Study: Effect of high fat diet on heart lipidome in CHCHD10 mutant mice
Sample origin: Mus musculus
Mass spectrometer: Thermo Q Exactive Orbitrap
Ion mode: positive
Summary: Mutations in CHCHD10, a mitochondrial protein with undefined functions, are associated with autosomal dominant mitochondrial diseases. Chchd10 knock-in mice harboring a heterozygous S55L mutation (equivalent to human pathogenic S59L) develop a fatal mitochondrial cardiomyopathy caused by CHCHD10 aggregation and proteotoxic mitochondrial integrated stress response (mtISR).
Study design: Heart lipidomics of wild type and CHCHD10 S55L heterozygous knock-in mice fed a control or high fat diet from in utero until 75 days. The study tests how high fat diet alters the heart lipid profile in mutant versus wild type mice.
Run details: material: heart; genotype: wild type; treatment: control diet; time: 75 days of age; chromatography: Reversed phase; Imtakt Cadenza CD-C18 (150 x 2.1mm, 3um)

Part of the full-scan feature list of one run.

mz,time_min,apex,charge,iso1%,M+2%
819.7767,25.16,1.0e6,1,54,-
631.5654,25.16,9.9e5,-,-,-
659.5961,25.16,7.0e5,1,52,-
591.5708,25.16,6.9e5,1,45,-
920.8998,25.16,5.2e5,1,52,-
1048.8109,25.16,5.2e5,1,76,-
1054.9719,25.16,4.8e5,1,71,-
1048.9224,25.16,3.4e5,1,71,-
739.0560,25.16,2.7e5,-,-,-
1002.9404,25.18,2.8e6,1,78,29
810.7896,25.18,2.1e6,1,47,20
537.5231,25.18,1.9e6,1,41,-
633.5809,25.18,1.2e6,1,34,-
565.5535,25.18,6.2e5,1,60,-
750.5595,25.18,4.2e5,-,-,-
617.5859,25.18,2.7e5,-,-,-
914.8520,25.20,3.0e6,-,-,-
953.7913,25.20,1.5e6,1,60,24
1022.7952,25.20,7.0e5,1,61,-
606.5533,25.20,4.6e5,-,-,-
1005.8202,25.20,4.5e5,1,63,-
964.8733,25.22,5.7e6,1,73,-
911.8016,25.22,3.8e6,1,54,20
990.9396,25.22,1.9e6,1,56,21
976.9233,25.22,1.4e6,1,54,24
927.7760,25.22,7.5e5,1,56,-
969.8215,25.22,6.7e5,1,69,-
660.9529,25.22,4.8e5,-,-,-
607.5651,25.22,4.7e5,1,53,-
815.7450,25.22,4.0e5,-,-,-
512.4160,25.22,2.8e5,-,-,-
438.3791,25.22,2.7e5,-,-,-
371.3153,25.24,4.1e6,-,-,-
992.8981,25.24,1.8e6,-,-,-
949.8963,25.24,7.8e5,1,47,21
737.0578,25.24,7.0e5,-,-,-
885.7871,25.24,6.0e5,1,78,36
919.8086,25.24,3.9e5,-,-,-
482.4054,25.24,3.3e5,-,-,-
818.7954,25.24,3.0e5,-,-,-
996.7816,25.24,2.9e5,1,71,-
1036.9238,25.26,4.1e6,1,75,-
915.8564,25.26,1.8e6,-,-,-
1015.8653,25.26,7.6e5,1,57,-
664.9461,25.26,3.4e5,-,-,-
1095.0004,25.26,3.0e5,-,-,-
876.8348,25.26,2.8e5,1,69,-
1127.0606,25.28,1.7e6,1,93,45
1041.8798,25.28,3.7e5,-,-,-
966.8832,25.30,4.6e6,1,65,-
998.9081,25.30,1.9e6,1,77,-
1062.9395,25.30,8.8e5,1,72,-
1183.0554,25.30,4.0e5,1,92,-
850.8220,25.30,3.3e5,1,57,-
940.8676,25.32,3.4e6,1,65,-
971.8376,25.32,6.7e5,1,47,-
661.9522,25.32,4.9e5,-,-,-
945.8218,25.32,4.5e5,1,73,-
1157.0413,25.32,3.2e5,1,84,46
920.8633,25.35,3.8e6,1,65,34
675.6773,25.37,1.8e6,1,53,17
680.6328,25.37,8.7e5,1,46,-
894.8481,25.37,8.7e5,1,64,60
1026.9936,25.37,6.2e5,1,79,35
736.0620,25.37,4.1e5,-,-,-
668.6335,25.39,8.4e5,1,49,-
673.5883,25.39,3.6e5,1,49,-
942.8835,25.41,2.8e6,1,70,-
858.8268,25.41,1.7e6,1,60,-
806.7955,25.41,5.8e5,1,55,-
947.8387,25.41,4.4e5,-,-,-
1050.9346,25.41,3.0e5,1,64,-
991.8651,25.43,2.7e6,1,58,16
832.8109,25.43,1.7e6,1,65,19
1071.0019,25.43,9.0e5,1,84,37
1056.9874,25.43,7.6e5,1,57,-
1018.9149,25.43,6.0e5,1,88,-
837.7682,25.43,4.1e5,1,46,-
863.7840,25.43,2.7e5,-,-,-
890.8528,25.45,5.9e6,1,63,22
916.8685,25.45,5.2e6,1,70,20
1012.9244,25.45,5.0e6,1,79,-
591.5707,25.45,1.9e6,1,41,-
895.8083,25.45,1.1e6,1,57,17
1024.9226,25.45,8.2e5,1,75,-
921.8234,25.45,8.1e5,1,55,-
619.6023,25.45,5.8e5,1,47,-
1017.8795,25.45,5.3e5,-,-,-
617.5863,25.45,5.0e5,1,53,-
663.9489,25.45,4.7e5,-,-,-
1007.8393,25.45,4.5e5,1,63,36
738.0589,25.45,3.8e5,-,-,-
847.8108,25.45,3.7e5,1,74,-
949.9358,25.45,3.0e5,-,-,-
899.8423,25.45,2.9e5,1,61,-
965.8492,25.47,3.8e6,1,54,17
565.5548,25.47,1.7e6,1,33,-
869.7925,25.47,1.3e6,1,69,23
1044.9868,25.47,1.3e6,1,73,27
1030.9715,25.47,9.0e5,1,65,24
981.8229,25.47,5.9e5,1,60,29
593.5858,25.47,4.7e5,1,40,-
948.9324,25.47,3.0e5,-,-,-
1097.0141,25.47,2.9e5,1,67,-
1050.8285,25.47,2.6e5,1,73,-
993.9059,25.49,1.1e6,-,-,-
843.7769,25.49,4.9e5,1,60,-
872.8415,25.49,4.8e5,-,-,-
838.8221,25.51,1.9e6,1,67,23
939.8334,25.51,1.7e6,1,54,20
1018.9687,25.51,6.7e5,1,66,26
909.8677,25.53,2.0e6,1,65,37
1064.9552,25.53,8.1e5,1,77,-
884.8426,25.53,6.0e5,1,64,-
846.8273,25.53,5.9e5,1,50,-
1020.9297,25.53,4.4e5,1,67,-
529.4404,25.53,3.2e5,-,-,-
968.8996,25.55,1.7e6,1,73,-
913.8165,25.55,3.0e5,-,-,-
973.8523,25.55,2.8e5,1,63,-
912.8531,25.57,8.7e5,1,71,-
1000.9250,25.59,2.0e6,1,75,-
1038.9400,25.59,1.9e6,1,71,-
994.9153,25.59,1.2e6,1,66,-
820.8108,25.59,2.8e5,1,44,-
974.9098,25.61,3.8e6,1,71,27
1027.9424,25.61,3.6e5,-,-,-
924.8764,25.63,4.1e5,1,71,-
735.0625,25.63,3.1e5,-,-,-
1178.0989,25.63,2.9e5,1,96,40
948.8947,25.65,2.0e6,1,63,-
662.9482,25.67,8.8e5,-,-,-
970.9159,25.69,9.9e5,1,72,-
1014.9416,25.71,5.6e6,1,69,28
944.9006,25.71,2.3e6,1,74,24
860.8430,25.71,1.5e6,1,64,20
1040.9539,25.71,9.9e5,1,72,-
886.8595,25.71,7.2e5,1,76,-
1019.8970,25.71,5.7e5,1,68,-
645.6181,25.71,5.3e5,1,51,-
515.4254,25.71,3.8e5,-,-,-
865.7991,25.71,2.8e5,1,52,-
918.8847,25.73,4.1e6,1,67,23
834.8273,25.73,1.8e6,1,59,20
923.8399,25.73,8.9e5,1,55,21
949.8556,25.73,4.1e5,1,59,-
839.7825,25.73,3.9e5,1,56,-
619.6025,25.75,1.2e6,1,37,12
1059.0016,25.75,2.7e5,1,65,-
501.4089,25.75,2.7e5,-,-,-
892.8693,25.77,3.7e6,1,66,22
993.8815,25.77,1.3e6,1,58,20
897.8242,25.77,8.9e5,1,64,24
808.8119,25.77,6.1e5,1,65,-
1073.0190,25.77,3.4e5,1,79,34
874.8559,25.79,3.5e5,-,-,-
962.9107,25.81,4.6e6,1,66,29
866.8544,25.81,1.1e6,1,61,20
593.5869,25.81,7.1e5,1,45,-
967.8661,25.81,5.9e5,1,53,35
871.8087,25.83,3.3e5,1,58,-
912.8761,25.83,2.9e5,1,67,-
937.8998,25.85,7.7e5,1,69,40
996.9327,25.85,5.3e5,1,69,-
1028.9568,25.87,5.4e5,1,79,-
848.8430,25.87,4.8e5,1,51,16
1066.9722,25.87,3.8e5,1,74,-
1022.9491,25.87,2.8e5,1,73,-
950.9117,25.92,5.8e5,1,63,33
1002.9422,25.94,1.3e6,1,69,28
976.9264,25.96,8.4e5,1,64,31
888.8752,26.00,5.3e5,1,63,-
1042.9738,26.02,1.0e6,1,76,34
972.9333,26.04,6.3e5,1,71,28
1068.9885,26.04,2.8e5,1,78,-
946.9170,26.06,1.4e6,1,67,25
862.8592,26.06,9.5e5,1,61,20
951.8723,26.06,3.1e5,1,57,20
1016.9582,26.08,2.5e6,1,74,29
647.6342,26.08,3.0e5,1,47,-
920.9011,26.10,1.4e6,1,63,23
836.8435,26.10,3.8e5,1,62,-
925.8567,26.10,3.6e5,1,64,20
1021.9139,26.10,3.4e5,1,55,18
990.9427,26.14,1.4e6,1,70,31
894.8862,26.17,4.7e5,1,56,18
1030.9739,26.25,3.7e5,1,73,34
1004.9575,26.29,2.9e5,1,72,30
1071.0059,26.38,3.2e5,1,82,34
890.8911,26.40,4.3e5,1,64,22
1097.0218,26.40,3.2e5,1,75,33
1044.9902,26.42,5.8e5,1,77,32
1123.0397,26.42,3.8e5,1,80,35
974.9491,26.42,3.2e5,1,76,24
948.9332,26.46,3.6e5,1,70,22
1018.9743,26.48,4.1e5,1,69,30
834.6010,26.67,8.6e5,1,58,-
1099.0375,26.75,3.5e5,1,79,36
1125.0533,26.77,8.9e5,1,80,36
1151.0690,26.82,3.7e5,1,85,40
1153.0849,27.17,6.9e5,1,81,38
1127.0691,27.17,6.2e5,1,79,33
365.1057,27.36,3.1e5,-,-,-
553.3904,27.38,5.6e5,1,30,-
806.5699,27.40,9.2e5,-,-,-
393.2976,27.40,5.8e5,1,21,-
907.7720,27.40,3.3e5,1,51,-
905.7568,27.40,3.2e5,-,-,-
830.5701,27.40,2.9e5,-,-,-
817.6115,27.40,2.8e5,-,-,-
430.9140,27.42,7.4e5,-,-,-
498.9016,27.42,5.9e5,-,-,-
362.9264,27.42,5.5e5,-,-,-
566.8893,27.42,4.9e5,-,-,-
702.8642,27.42,4.9e5,-,-,-
634.8769,27.42,3.8e5,-,-,-
770.8518,27.42,3.5e5,-,-,-
838.8390,27.42,3.1e5,-,-,-
497.4799,27.44,2.8e5,2,76,-
395.4110,27.44,2.8e5,1,24,-
409.2714,27.48,3.8e5,1,27,-
608.8772,27.48,3.5e5,-,-,-
540.8900,27.48,2.8e5,-,-,-
932.1087,27.50,1.2e6,-,-,-
1164.3827,27.50,6.9e5,2,140,-
1165.1352,27.50,6.4e5,-,-,-
923.7448,27.50,5.7e5,1,53,-
921.7299,27.50,5.5e5,1,68,-
897.7280,27.50,5.0e5,1,85,28
895.7146,27.50,4.0e5,1,56,-
935.3078,27.50,3.9e5,1,86,-
1121.3184,27.50,3.9e5,-,-,-
1116.8907,27.50,3.0e5,-,-,-
919.7143,27.50,2.8e5,1,66,-
932.3093,27.53,9.9e5,-,-,-
935.1070,27.53,5.1e5,1,26,-
934.7049,27.53,3.4e5,1,60,-
1121.0319,27.53,2.9e5,-,-,-
1119.0331,27.53,2.8e5,-,-,-
1123.3153,27.53,2.8e5,1,105,-
1172.6290,27.53,2.7e5,-,-,-
766.5723,27.55,5.5e6,1,53,25
759.6340,27.55,4.1e6,1,52,14
774.5389,27.55,3.4e6,1,66,-
776.5561,27.55,3.4e6,1,44,22
787.6637,27.55,3.4e6,1,59,18
904.5892,27.55,3.2e6,-,-,-
900.7992,27.55,3.1e6,1,66,-
902.8141,27.55,2.9e6,1,72,-
753.6120,27.55,2.9e6,-,-,-
856.5794,27.55,2.5e6,1,51,-
876.7988,27.55,2.5e6,1,72,-
740.5208,27.55,2.4e6,-,-,-
731.6052,27.55,2.4e6,1,30,-
599.5027,27.55,2.4e6,1,34,-
732.5524,27.55,2.3e6,1,38,-
874.7839,27.55,2.3e6,1,67,-
627.5339,27.55,2.2e6,1,39,-
836.5437,27.55,2.2e6,1,39,-
812.6536,27.55,2.2e6,1,44,-
813.6885,27.55,1.9e6,1,58,89
744.5521,27.55,1.9e6,1,53,-
780.5504,27.55,1.8e6,-,-,-
866.5877,27.55,1.7e6,-,-,-
742.5357,27.55,1.6e6,-,-,-
577.5181,27.55,1.6e6,-,-,-
772.5835,27.55,1.5e6,-,-,-
898.7833,27.55,1.4e6,1,79,-
872.5570,27.55,1.4e6,1,47,-
882.5822,27.55,1.4e6,-,-,-
840.5716,27.55,1.4e6,1,34,-
818.6063,27.55,1.4e6,1,47,19
716.5209,27.55,1.3e6,-,-,-
858.5895,27.55,1.3e6,1,43,-
838.5559,27.55,1.3e6,1,70,-
848.7679,27.55,1.3e6,1,56,-
864.5724,27.55,1.3e6,-,-,-
931.9082,27.55,1.3e6,1,21,-
820.5823,27.55,1.3e6,1,39,-
850.7835,27.55,1.2e6,1,49,21
860.6143,27.55,1.2e6,-,-,-
785.6506,27.55,1.2e6,1,53,-
757.6200,27.55,1.1e6,-,-,-
774.5978,27.55,1.1e6,1,36,54
862.6304,27.55,1.1e6,1,51,-
746.5663,27.55,1.1e6,-,-,-
603.5344,27.55,1.0e6,-,-,-
752.5574,27.55,1.0e6,1,27,-
934.9045,27.55,1.0e6,1,18,-
537.5341,27.55,1.0e6,1,34,-
812.5454,27.55,9.9e5,-,-,-
816.6450,27.55,9.9e5,1,34,-
922.7837,27.55,9.5e5,1,54,-
565.5658,27.55,9.1e5,-,-,-
872.7677,27.55,9.1e5,1,57,-
928.8299,27.55,9.0e5,1,80,-
924.7988,27.55,8.8e5,1,64,-
744.5879,27.55,8.7e5,-,-,-
926.8142,27.55,8.6e5,1,74,-
801.6821,27.55,8.6e5,1,33,-
724.5259,27.55,8.4e5,-,-,-
800.5769,27.55,8.4e5,-,-,-
795.6283,27.55,8.1e5,-,-,-
796.6263,27.55,7.9e5,1,43,-
663.4528,27.55,7.6e5,1,42,-
601.5186,27.55,7.4e5,1,39,-
948.7985,27.55,7.3e5,1,76,-
746.6043,27.55,7.3e5,-,-,-
829.7963,27.55,7.0e5,1,44,-
868.6005,27.55,6.9e5,-,-,-
950.8146,27.55,6.8e5,1,90,-
811.6659,27.55,6.8e5,-,-,-
932.5092,27.55,6.7e5,-,-,-
513.5366,27.55,6.6e5,-,-,-
636.5550,27.55,6.5e5,-,-,-
773.6503,27.55,6.4e5,-,-,-
798.5346,27.55,6.3e5,-,-,-
720.5878,27.55,6.2e5,-,-,-
796.5187,27.55,6.2e5,-,-,-
826.5576,27.55,5.9e5,-,-,-
1168.8822,27.55,5.9e5,1,31,-
842.5896,27.55,5.7e5,-,-,-
776.4234,27.55,5.6e5,3,140,-
610.5393,27.55,5.4e5,-,-,-
896.7658,27.55,5.3e5,1,49,-
780.5875,27.55,5.3e5,-,-,-
718.5360,27.55,5.3e5,-,-,-
662.5709,27.55,5.2e5,-,-,-
638.5708,27.55,4.8e5,-,-,-
1118.7471,27.55,4.7e5,1,25,43
812.5068,27.55,4.7e5,-,-,-
822.5263,27.55,4.6e5,-,-,-
634.5397,27.55,4.4e5,1,27,-
1121.1745,27.55,4.4e5,-,-,-
1126.1737,27.55,4.3e5,-,-,-
686.5702,27.55,4.1e5,-,-,-
814.5281,27.55,3.9e5,-,-,-
1123.7458,27.55,3.9e5,-,-,-
524.3707,27.55,3.9e5,-,-,-
1116.6037,27.55,3.8e5,-,-,-
822.7533,27.55,3.8e5,-,-,-
777.2594,27.55,3.8e5,-,-,-
576.5707,27.55,3.8e5,-,-,-
1164.1315,27.55,3.7e5,-,-,-
1121.7450,27.55,3.6e5,-,-,-
625.5180,27.55,3.5e5,1,46,-
846.7532,27.55,3.3e5,1,49,-
914.5739,27.55,3.2e5,-,-,-
1117.0309,27.55,3.2e5,-,-,-
954.8441,27.55,3.1e5,-,-,-
608.3898,27.55,2.9e5,-,-,-
820.7364,27.55,2.8e5,-,-,-
978.8455,27.55,2.7e5,-,-,-
799.6684,27.55,2.7e5,-,-,-
832.5827,27.57,4.0e6,1,80,-
703.5737,27.57,2.1e6,-,-,-
1164.6338,27.57,1.0e6,-,-,-
931.7076,27.57,9.5e5,1,55,-
804.5520,27.57,9.1e5,1,55,-
828.5479,27.57,7.8e5,1,68,-
776.9256,27.57,7.4e5,-,-,-
931.5060,27.57,7.0e5,-,-,-
779.4240,27.57,5.9e5,-,-,-
756.5521,27.57,4.9e5,-,-,-
779.2563,27.57,4.7e5,3,114,-
1165.3859,27.57,4.2e5,-,-,-
844.5230,27.57,3.7e5,-,-,-
1116.7480,27.57,3.4e5,-,-,-
1123.4583,27.57,3.1e5,-,-,-
706.5375,27.57,2.8e5,-,-,-
830.5674,27.59,3.5e6,1,51,-
496.3390,27.59,4.4e5,1,21,-
935.5075,27.59,3.3e5,-,-,-
1119.3194,27.59,2.7e5,-,-,-
348.0707,27.73,2.9e5,1,11,-
